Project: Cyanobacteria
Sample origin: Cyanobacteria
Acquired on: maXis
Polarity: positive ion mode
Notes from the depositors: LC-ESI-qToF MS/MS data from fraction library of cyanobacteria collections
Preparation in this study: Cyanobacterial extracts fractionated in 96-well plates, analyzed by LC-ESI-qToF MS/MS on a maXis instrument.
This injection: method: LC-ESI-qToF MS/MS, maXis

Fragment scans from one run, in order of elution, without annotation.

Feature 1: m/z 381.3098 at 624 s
145.944	68
147.958	91
175.955	62
199.149	67
226.948	100
227.960	53
242.926	86
243.924	77
269.872	79
286.958	62
291.166	71
310.321	55
311.124	42
314.168	59
325.081	58
340.347	47
340.385	85
341.360	71
365.319	65
379.171	55
379.206	41
379.300	41
379.374	58

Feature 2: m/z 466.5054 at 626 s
138.065	43
184.883	32
199.093	32
207.006	34
227.206	41
231.803	34
243.284	37
265.107	50
270.309	37
278.181	32
300.332	32
341.200	32
345.355	34
362.918	33
386.100	42
399.197	31
404.218	44
450.432	34
463.281	45
463.411	100
463.505	46
464.417	47

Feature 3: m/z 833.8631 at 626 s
158.966	5
163.099	4
226.952	27
266.060	6
288.993	7
289.931	5
301.157	4
329.233	6
362.932	8
372.161	5
382.180	4
404.026	5
424.319	5
447.911	5
468.653	5
480.552	7
492.546	4
494.565	100
495.514	5
495.568	34
496.576	6
498.889	5
505.292	5
525.816	4
541.818	4
549.389	5
557.487	6
566.891	17
584.366	4
592.552	5
592.828	5
594.709	5
624.950	5
665.477	5
774.032	5
829.542	5

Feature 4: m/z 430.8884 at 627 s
86.945	11
119.862	8
156.983	9
158.966	10
205.026	10
226.950	100
227.952	9
260.086	7
311.295	7
319.223	7
341.196	10
364.880	8
365.892	10
403.314	8
428.728	7
429.029	8
429.298	16

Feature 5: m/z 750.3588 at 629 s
158.970	15
176.938	10
226.947	14
235.132	10
291.105	10
303.954	9
309.169	9
311.929	10
373.049	13
441.290	12
494.568	27
502.315	10
505.302	9
508.586	10
522.598	11
523.238	9
545.396	9
616.746	10
631.436	12
642.371	10
679.038	12
681.046	12
681.841	12
706.405	9
707.293	10
707.440	10
709.378	100
710.379	33
711.382	59
712.384	11
713.413	10
746.433	10
746.846	47
747.849	22
748.099	9
748.564	11

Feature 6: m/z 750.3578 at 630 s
166.089	12
226.956	17
235.135	10
239.137	10
271.089	8
285.238	10
301.213	10
337.221	11
356.767	10
357.192	8
388.860	12
410.323	8
447.904	8
456.846	9
457.846	9
494.559	44
495.567	13
496.561	11
576.511	8
588.391	10
592.782	9
628.718	8
634.892	10
680.372	8
688.496	9
695.337	8
709.380	100
710.380	44
711.375	40
711.518	11
712.382	24
746.836	42
747.539	15
747.854	26
748.492	12
748.842	8

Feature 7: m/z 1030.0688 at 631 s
158.965	9
186.179	7
226.947	20
259.168	8
301.217	7
305.184	7
345.164	8
353.198	7
388.866	8
413.853	7
421.792	8
421.918	9
430.909	7
493.113	7
494.562	100
495.573	68
496.092	8
496.571	13
496.801	8
498.901	7
529.873	8
550.885	7
551.366	9
582.374	7
589.497	8
604.113	8
609.898	7
619.740	7
642.851	7
654.792	7
670.877	7
760.823	8
879.781	7
890.750	7
955.665	8
1026.728	17

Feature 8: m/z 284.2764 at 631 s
98.108	64
114.119	53
128.978	61
147.999	67
173.137	59
175.109	61
204.850	68
215.143	79
217.118	56
243.883	100
247.141	65
247.245	56
259.892	59
267.172	56
275.038	62
282.178	53

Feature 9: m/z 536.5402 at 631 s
104.031	66
112.049	59
149.134	61
218.107	56
226.951	100
264.130	52
265.964	41
270.300	52
273.299	52
284.295	92
293.207	72
318.804	65
362.931	58
371.191	58
399.373	89
400.806	53
426.808	75
441.300	48
443.874	51
451.998	61
453.776	58
453.835	51
493.551	53
494.568	49
495.303	49
518.547	52
520.599	51
533.336	61
533.437	63
534.582	65

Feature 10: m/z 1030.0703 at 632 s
158.963	8
226.950	21
237.153	12
240.116	11
332.187	8
336.923	6
362.917	15
388.842	10
392.386	7
416.862	8
430.915	10
480.994	8
488.802	8
494.561	100
495.568	65
496.373	8
496.569	21
498.893	9
504.990	8
522.608	22
543.484	9
549.307	10
550.754	8
676.915	8
760.872	10
828.789	11
837.547	8
849.208	11
897.816	5
912.040	8
916.752	9
924.812	9
940.813	7
963.684	8
1025.957	9
1026.736	14

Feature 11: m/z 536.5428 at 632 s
137.057	42
226.950	52
233.859	46
244.832	36
257.303	38
265.960	35
268.970	40
272.319	42
284.298	100
284.338	40
301.206	39
305.246	36
317.793	37
318.784	36
330.850	39
336.825	44
338.340	38
366.278	37
371.164	37
382.411	44
385.093	37
399.365	52
403.367	39
421.845	37
441.325	53
451.777	37
466.533	40
471.782	36
513.291	39
520.552	44
521.515	38
521.576	61
532.890	40
533.864	50
534.370	45
534.678	35

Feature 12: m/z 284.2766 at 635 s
97.104	52
149.132	53
153.052	48
175.030	49
178.868	47
184.132	39
208.202	39
215.882	45
216.201	46
216.919	100
216.960	38
223.143	40
244.882	40
255.179	37
261.897	35
265.176	44
268.292	36
282.175	49
282.317	26

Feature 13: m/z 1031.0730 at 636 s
128.953	9
151.919	10
158.964	8
183.113	7
194.910	7
226.953	19
278.019	7
294.937	6
307.109	7
309.215	6
352.929	6
360.804	7
410.762	7
423.886	7
430.916	7
442.865	7
453.149	8
482.741	6
494.566	100
495.568	45
496.574	9
524.810	7
560.877	8
628.868	7
651.339	6
676.884	7
794.176	8
796.302	7
810.837	7
831.965	7
916.089	7
952.254	7
961.616	6
969.627	7
1010.801	6
1026.722	7

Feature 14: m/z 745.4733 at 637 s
133.981	5
158.962	5
198.087	7
200.952	8
226.950	21
230.037	5
241.107	5
242.936	5
245.118	5
249.109	5
268.959	5
269.862	5
271.161	6
281.180	5
311.194	5
359.224	8
362.915	6
369.231	5
378.901	5
388.865	5
439.163	5
472.905	8
473.343	5
503.292	13
543.371	8
601.361	6
605.403	6
630.401	6
636.820	6
643.415	7
689.494	5
693.348	11
708.441	6
709.374	100
710.375	6
743.387	6

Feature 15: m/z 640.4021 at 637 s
126.144	54
158.964	52
181.085	59
200.950	53
205.152	54
226.954	49
227.962	66
300.976	58
301.180	61
312.308	52
315.145	51
321.228	48
357.270	66
362.937	45
405.343	53
409.282	48
421.329	53
430.901	61
437.133	47
488.765	53
488.831	48
503.925	51
505.284	48
542.651	45
565.432	81
589.355	51
597.216	51
597.505	57
598.919	45
599.002	51
620.665	45
629.455	55
637.633	57
637.980	57
638.461	94
638.603	100

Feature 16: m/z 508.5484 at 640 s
113.133	43
158.965	42
171.068	42
222.974	36
226.954	73
233.735	38
238.910	39
249.151	32
254.288	55
255.110	34
271.313	34
301.971	50
302.175	32
305.150	32
306.890	45
308.887	43
337.142	39
337.252	34
371.158	100
440.157	51
441.303	33
451.788	37
469.359	34
471.404	42
483.000	36
487.269	34
488.280	42
488.597	36
501.025	54
505.325	34
506.330	32
506.437	34
506.559	38

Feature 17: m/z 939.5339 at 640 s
158.963	20
219.173	21
226.953	100
292.960	23
324.864	19
336.960	20
355.109	23
417.339	19
419.247	20
425.405	24
426.810	22
430.910	24
430.943	24
438.508	24
442.886	21
447.274	21
465.333	25
494.565	71
504.205	22
505.225	39
511.834	25
515.902	20
522.599	88
523.604	43
563.318	18
634.876	28
677.290	29
691.438	18
696.270	20
722.496	19
770.856	33
828.832	22
846.592	21
857.849	27
868.594	19
937.545	28

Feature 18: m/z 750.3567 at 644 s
158.964	3
226.952	3
494.566	3
655.325	3
693.350	6
694.360	3
695.348	4
696.350	3
709.380	100
710.384	51
711.383	51
712.381	24
746.852	6
747.845	4

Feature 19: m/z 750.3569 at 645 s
653.326	3
693.348	6
695.350	3
709.381	100
710.382	61
711.381	45
712.385	18
713.388	4
746.852	4
747.849	3

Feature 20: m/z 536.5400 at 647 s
119.009	62
121.920	47
177.114	46
226.950	55
254.292	39
268.301	38
268.904	50
270.312	52
284.294	100
284.330	37
284.854	52
294.317	58
298.871	47
301.181	38
305.210	37
312.357	46
332.668	45
336.935	54
362.937	40
398.907	46
404.906	42
453.783	41
468.800	46
471.793	37
489.817	54
489.932	52
493.545	38
493.585	41
496.503	41
513.245	53
518.569	44
520.568	46
520.602	39
527.854	40
533.332	71
533.368	53

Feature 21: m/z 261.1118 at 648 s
62.922	94
126.900	100
149.067	89
175.956	79
180.980	89
188.988	64
259.015	94
259.124	91
259.287	85

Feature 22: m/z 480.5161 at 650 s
226.938	38
240.260	39
242.287	43
243.289	39
253.869	39
256.259	50
256.283	53
257.304	62
272.324	37
284.833	42
318.029	43
320.852	40
338.415	42
347.113	51
382.425	39
394.167	37
397.140	36
441.298	73
441.371	33
442.315	36
450.331	37
474.170	46
477.313	100
477.390	33
478.498	72

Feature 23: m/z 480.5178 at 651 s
106.953	73
149.025	73
190.934	98
226.948	68
250.812	66
256.319	60
270.312	39
276.099	65
282.270	79
284.907	56
312.975	60
343.135	60
362.932	69
363.319	58
364.864	61
371.153	89
372.171	61
438.501	65
439.306	71
441.290	100
442.297	60
456.210	87
472.991	66
476.763	58
477.417	77
477.484	61
478.391	42

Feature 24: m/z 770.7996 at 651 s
111.041	9
158.966	15
184.887	9
223.099	11
226.952	100
227.003	11
228.959	11
255.129	9
269.073	9
294.933	12
302.185	9
302.227	9
306.127	9
321.123	9
329.239	9
346.793	10
348.782	9
362.927	22
401.230	9
416.996	9
418.031	12
424.261	9
430.915	13
430.988	13
437.144	9
486.409	9
498.902	48
499.774	11
509.302	9
527.783	9
566.884	29
598.378	13
634.145	9
634.871	34
636.847	10
702.865	9

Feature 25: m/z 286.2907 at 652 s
116.109	45
117.966	71
143.098	34
180.081	44
182.968	51
215.050	38
216.120	44
216.893	49
218.911	38
220.933	100
226.997	52
239.147	41
243.885	30
245.970	34
248.178	39
261.898	35
267.290	34
279.908	41
284.297	80

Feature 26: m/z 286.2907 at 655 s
71.907	33
131.051	38
145.060	34
196.101	37
202.822	40
220.875	28
241.157	38
245.813	32
247.801	40
268.226	66
284.217	91
284.256	100

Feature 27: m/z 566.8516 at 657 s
83.059	8
147.013	7
156.949	9
157.973	9
158.918	44
189.037	7
226.887	100
227.891	6
250.999	9
252.973	10
266.210	8
270.241	8
294.855	25
295.858	7
349.185	9
358.047	8
362.821	93
363.824	7
363.902	9
382.152	7
430.792	58
431.794	12
449.219	7
464.390	8
467.387	7
496.191	7
498.750	12
500.708	7
513.323	7
520.427	7
522.421	8
532.713	8
563.194	7
564.400	11
564.441	17
565.245	7

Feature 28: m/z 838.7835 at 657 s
74.976	6
158.916	12
188.878	9
223.062	7
226.886	100
257.040	7
261.850	6
272.062	6
294.856	11
362.821	19
363.826	6
391.846	7
430.797	19
432.796	6
438.406	6
453.759	6
496.249	7
498.759	6
499.032	7
499.756	6
509.315	8
526.957	6
537.772	6
550.146	7
566.727	33
567.721	6
634.694	9
659.304	6
661.313	6
702.662	34
702.844	6
703.540	6
734.932	6
757.780	6
787.849	7
822.748	7

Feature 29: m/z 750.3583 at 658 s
709.178	100
710.180	39
711.177	43
712.178	18
713.181	3

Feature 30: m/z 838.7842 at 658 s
135.039	11
158.920	25
159.919	9
173.031	10
185.839	9
216.866	10
226.887	100
263.093	10
265.892	9
280.810	9
294.857	11
306.809	10
320.194	8
341.954	10
342.889	9
345.032	11
362.818	26
366.875	10
400.087	10
414.654	8
430.666	10
430.795	26
437.094	9
449.019	8
547.088	11
566.726	45
575.364	9
624.238	8
634.700	9
702.664	31
703.684	9
704.705	12
738.532	10
760.607	10
807.343	9
835.388	10

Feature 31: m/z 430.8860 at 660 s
62.006	8
158.917	38
184.837	19
210.058	11
215.102	8
226.886	100
227.889	6
252.813	7
289.023	7
294.851	5
311.209	11
320.774	10
361.090	8
362.869	6
391.226	6
393.204	7
424.769	8
428.183	16
429.090	6
429.155	7
429.194	5

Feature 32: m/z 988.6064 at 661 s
142.092	10
158.974	11
226.950	27
294.930	12
342.218	19
343.225	21
401.958	10
426.340	9
487.175	9
494.561	45
495.568	13
522.593	11
550.091	9
566.891	8
582.892	9
586.467	9
678.712	8
709.378	100
710.380	50
710.606	10
711.382	77
712.381	57
714.382	8
727.492	13
730.291	9
752.356	9
753.437	10
776.356	13
819.501	8
850.855	9
854.731	8
855.848	10
857.689	9
922.780	11
925.847	9
986.737	10

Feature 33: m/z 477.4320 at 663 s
109.102	31
111.116	35
137.060	41
158.963	37
165.098	44
210.199	39
216.919	45
226.946	32
243.936	48
256.264	32
256.306	46
270.981	32
339.289	38
345.224	32
346.866	33
352.840	33
369.140	34
411.111	39
413.044	35
414.894	37
429.279	41
459.303	40
474.315	37
474.453	38
474.805	36
475.316	73
475.440	100
475.500	28
475.793	44

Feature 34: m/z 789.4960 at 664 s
69.051	18
158.965	41
171.086	14
226.951	74
233.081	15
234.085	18
261.078	17
279.084	41
297.097	28
347.108	14
362.923	20
494.571	16
498.896	20
563.353	16
576.407	15
583.881	21
617.402	33
658.153	16
677.430	27
694.328	14
709.382	100
710.378	19
711.378	49
712.377	16
729.526	43
730.525	22
758.028	14
773.500	15
778.560	14
785.525	17
785.619	14
786.039	15
786.586	39
786.645	18
787.530	22
787.581	30

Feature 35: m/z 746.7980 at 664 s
693.349	5
709.380	100
710.383	36
711.379	13

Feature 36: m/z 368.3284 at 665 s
184.890	9
185.884	6
222.933	8
233.978	6
252.871	6
282.315	100
283.318	26
298.314	8
301.839	7
302.036	7
303.158	8
303.185	9
308.332	27
309.340	9
312.387	7
320.859	6
324.329	5
326.341	69
327.345	18
328.968	7

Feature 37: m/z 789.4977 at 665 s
149.062	33
158.963	35
189.093	24
207.098	37
226.952	59
233.080	28
242.166	24
261.145	24
262.079	43
263.075	26
263.133	25
279.086	100
297.100	41
335.217	25
362.929	27
383.912	28
430.839	26
430.915	46
498.289	24
511.802	26
515.895	27
522.588	28
604.354	40
617.410	30
621.745	38
677.415	40
709.368	35
710.383	49
711.380	46
733.544	28
785.612	24
786.146	40
786.489	28
786.564	59
786.578	34
787.662	29

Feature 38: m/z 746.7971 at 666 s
693.346	5
709.381	100
710.384	28
711.380	12

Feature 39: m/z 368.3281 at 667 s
84.026	5
101.061	6
144.138	5
159.115	5
166.218	6
184.887	5
185.890	5
204.917	4
252.877	10
256.224	4
261.216	6
282.315	100
282.865	3
283.321	16
297.881	4
298.325	5
298.988	5
303.186	5
308.331	13
309.334	5
311.354	5
312.322	4
322.072	5
323.377	6
324.322	10
326.345	69
327.344	21

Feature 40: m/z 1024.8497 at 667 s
73.075	3
107.970	3
129.986	3
158.964	6
226.953	7
252.100	3
308.898	4
347.205	3
362.926	5
404.753	3
430.912	5
438.497	3
473.900	4
494.566	100
494.782	3
495.569	38
496.575	13
537.990	3
549.389	3
550.338	3
553.358	3
581.315	3
623.369	3
634.872	3
679.451	3
791.283	3
839.700	4
